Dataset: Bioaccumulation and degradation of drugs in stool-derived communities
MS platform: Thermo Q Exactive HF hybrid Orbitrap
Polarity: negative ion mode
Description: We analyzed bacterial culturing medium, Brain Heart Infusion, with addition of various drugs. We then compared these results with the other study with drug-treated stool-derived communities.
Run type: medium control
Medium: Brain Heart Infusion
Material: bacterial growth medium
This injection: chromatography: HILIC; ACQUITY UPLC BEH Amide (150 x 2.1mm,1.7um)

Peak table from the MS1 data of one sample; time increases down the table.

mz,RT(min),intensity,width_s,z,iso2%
171.041,2.97,1.4e6,2,1,-
155.046,2.97,9.3e5,4,-,-
287.029,2.97,8.1e5,2,-,-
268.055,2.97,8.1e5,2,1,-
309.132,2.97,7.5e5,2,1,-
205.035,2.97,4.8e5,9,-,-
394.185,2.97,3.2e5,2,-,-
261.073,2.97,2.4e5,3,-,-
155.059,2.97,2.4e5,3,-,-
233.078,2.97,2.3e5,3,-,-
215.067,2.97,2.1e5,2,-,-
253.987,2.97,2.1e5,3,-,-
163.024,2.97,1.9e5,8,-,-
217.058,2.97,1.9e5,3,-,-
331.055,2.97,1.6e5,2,-,-
359.074,2.97,1.4e5,2,-,-
209.997,2.97,1.3e5,3,-,-
294.990,2.97,1.3e5,2,-,-
346.126,2.97,1.3e5,2,-,-
127.051,2.97,1.1e5,2,-,-
215.010,2.97,1.1e5,33,-,-
110.072,2.97,1.0e5,3,-,-
225.099,2.97,1.1e6,2,1,-
189.051,2.97,8.1e5,2,1,-
61.987,2.97,7.3e5,7,-,-
323.076,2.97,2.1e5,2,-,-
290.100,2.97,1.9e5,2,-,-
153.148,2.97,1.9e5,2,-,-
222.049,2.97,1.6e5,6,-,-
272.054,2.97,1.5e5,2,-,-
266.088,2.97,1.5e5,2,-,-
323.147,2.97,1.4e5,3,-,-
173.009,2.98,7.5e5,9,1,-
601.140,2.98,4.3e5,3,1,-
327.033,2.98,2.6e5,2,-,-
334.126,2.98,2.1e5,2,-,-
364.066,2.98,9.7e4,3,-,-
89.024,2.99,1.0e6,12,-,-
549.168,2.99,3.9e5,2,1,-
258.039,2.99,3.4e5,2,-,-
193.023,2.99,2.8e5,9,-,-
318.094,2.99,1.1e5,2,-,-
699.117,2.99,1.0e5,2,-,-
68.995,2.99,1.4e6,3,-,-
149.009,2.99,1.0e6,7,-,-
247.057,2.99,5.5e5,3,1,-
357.104,2.99,2.3e5,4,1,-
254.991,2.99,2.2e5,3,-,-
146.923,2.99,1.4e5,6,-,-
242.078,2.99,1.0e5,2,-,-
260.089,3.00,3.5e5,2,-,-
217.119,3.00,2.4e5,2,-,-
358.066,3.00,1.6e5,2,-,-
192.928,3.00,1.5e5,5,-,-
229.046,3.00,1.3e5,3,-,-
198.894,3.00,1.1e5,4,-,-
61.987,3.01,6.7e5,2,-,-
201.051,3.01,6.4e5,3,-,-
219.062,3.01,6.1e5,3,1,-
210.962,3.01,5.5e5,4,-,-
317.039,3.01,4.1e5,2,-,-
632.205,3.01,2.4e5,2,1,-
113.007,3.01,2.3e5,7,-,-
453.066,3.01,1.3e5,5,-,-
91.019,3.01,1.1e5,10,-,-
355.088,3.02,3.5e5,5,1,-
424.050,3.02,2.3e5,4,-,-
276.084,3.02,1.8e5,2,-,-
304.079,3.02,9.3e4,2,-,-
116.928,3.02,1.4e6,4,-,-
164.956,3.02,4.2e5,5,-,-
246.073,3.02,2.9e5,3,1,-
344.050,3.02,1.6e5,2,-,-
228.063,3.02,1.6e5,2,-,-
343.053,3.02,1.5e5,2,-,-
679.231,3.02,1.4e5,2,1,-
277.140,3.02,9.6e4,3,-,-
113.008,3.03,2.0e5,6,-,-
253.032,3.03,1.5e5,2,-,-
203.103,3.03,1.5e5,2,-,-
89.024,3.04,9.6e5,3,-,-
260.125,3.04,4.9e5,2,-,-
269.089,3.04,4.7e5,2,-,-
288.132,3.04,4.4e5,2,-,-
299.919,3.04,2.8e5,5,1,-
190.968,3.04,2.2e5,4,-,-
251.079,3.04,1.7e5,2,-,-
358.102,3.04,1.7e5,2,-,-
367.066,3.04,1.4e5,1,-,-
333.060,3.04,1.2e5,5,-,-
367.028,3.04,1.2e5,3,-,-
248.922,3.04,9.3e4,4,-,-
112.936,3.04,1.4e6,2,-,-
61.987,3.04,7.5e5,3,-,-
307.151,3.04,2.3e5,2,-,-
221.060,3.04,2.2e5,2,-,-
239.016,3.05,2.1e5,4,-,-
114.932,3.06,9.1e5,2,-,-
112.960,3.06,1.8e5,5,-,-
207.044,3.06,1.0e5,2,-,-
210.904,3.07,1.2e6,2,-,-
216.909,3.07,1.1e6,4,-,-
275.817,3.07,1.1e6,2,-,-
96.691,3.07,2.7e5,3,-,-
97.228,3.07,2.6e5,3,-,-
194.164,3.07,2.2e5,3,-,-
195.694,3.07,2.0e5,3,-,-
348.813,3.07,1.5e5,3,-,-
196.885,3.07,1.1e6,6,1,-
260.840,3.07,6.5e5,3,-,-
276.842,3.07,6.4e5,3,-,-
292.895,3.07,4.9e5,2,-,-
79.956,3.07,4.5e5,2,-,-
261.836,3.07,3.5e5,3,-,-
257.845,3.07,2.4e5,3,-,-
232.883,3.07,9.9e4,4,-,-
164.934,3.08,1.2e6,3,1,16
210.940,3.08,7.5e5,3,1,-
412.830,3.08,3.5e5,2,-,-
196.873,3.08,2.6e5,2,-,-
198.919,3.08,2.5e5,3,-,-
434.814,3.08,2.5e5,3,-,-
198.927,3.08,2.3e5,3,-,-
196.975,3.08,2.3e5,2,-,-
178.912,3.08,2.1e5,3,-,-
216.897,3.08,2.0e5,3,-,-
197.922,3.08,1.4e5,3,-,-
318.857,3.08,1.1e5,2,-,-
159.978,3.08,7.2e5,3,1,-
130.983,3.08,5.0e5,3,-,-
532.770,3.08,4.0e5,2,-,-
114.988,3.08,3.4e5,2,-,-
534.766,3.08,2.3e5,2,-,-
221.082,3.08,1.1e5,7,-,-
262.902,3.09,7.7e5,3,1,21
116.982,3.09,1.9e5,7,-,-
164.947,3.09,1.6e5,5,-,-
179.882,3.10,3.5e5,4,-,-
210.953,3.10,1.8e5,1,-,-
278.916,3.10,1.2e5,2,-,-
89.024,3.11,1.1e6,10,-,-
346.814,3.11,8.1e5,4,-,-
61.987,3.11,6.0e5,2,-,-
237.888,3.11,4.8e5,3,-,-
262.912,3.11,1.4e5,2,-,-
129.019,3.11,1.1e5,3,-,-
210.962,3.11,9.9e4,2,-,-
435.046,3.11,9.2e4,2,-,-
187.941,3.11,8.2e5,3,-,-
288.987,3.11,2.1e5,3,-,-
229.937,3.11,2.1e5,3,-,-
248.847,3.11,1.4e5,3,-,-
146.938,3.12,1.1e6,2,-,-
174.937,3.12,5.5e5,2,-,-
232.931,3.12,4.5e5,3,1,-
149.009,3.12,2.4e5,3,-,-
320.828,3.12,1.8e5,2,-,-
135.029,3.12,1.2e5,4,-,-
318.827,3.12,1.2e5,2,-,-
233.930,3.12,1.1e5,2,-,-
485.200,3.12,1.1e5,2,-,-
317.828,3.12,1.0e5,2,-,-
314.829,3.12,1.0e5,1,1,-
195.051,3.12,3.0e5,8,-,-
111.008,3.12,9.3e4,3,-,-
346.824,3.13,1.1e5,2,-,-
264.872,3.13,1.0e5,6,-,-
216.919,3.13,1.0e5,4,-,-
294.862,3.13,9.6e4,5,-,-
179.056,3.13,1.5e5,7,-,-
342.815,3.13,1.2e5,6,-,-
102.948,3.14,3.3e5,3,-,-
304.909,3.14,1.8e5,4,1,17
196.894,3.19,4.8e5,39,-,-
242.900,3.20,9.5e4,33,-,-
132.867,3.20,3.7e5,10,-,-
172.867,3.21,1.8e5,17,-,-
126.880,3.21,1.6e5,12,-,-
191.932,3.21,1.1e5,24,-,-
89.024,3.23,1.0e6,1,-,-
342.825,3.23,1.4e5,23,-,-
96.969,3.23,1.4e6,1,-,-
336.859,3.23,5.6e5,21,1,-
102.948,3.23,4.4e5,28,-,-
320.887,3.23,3.4e5,11,1,6
144.943,3.23,1.5e5,30,-,-
207.918,3.24,2.7e5,38,-,-
188.933,3.24,2.5e5,29,-,-
112.963,3.24,2.2e5,4,-,-
182.896,3.24,1.3e5,23,-,-
226.927,3.24,1.0e5,10,-,-
180.899,3.25,4.0e5,23,-,-
136.909,3.25,2.0e5,13,-,-
308.864,3.25,1.3e5,21,-,-
235.926,3.25,4.9e5,21,-,-
207.931,3.25,2.3e5,17,-,-
239.903,3.25,1.4e5,9,-,-
128.877,3.25,9.8e4,15,-,-
96.969,3.25,1.4e6,2,-,-
170.870,3.25,2.5e5,17,-,-
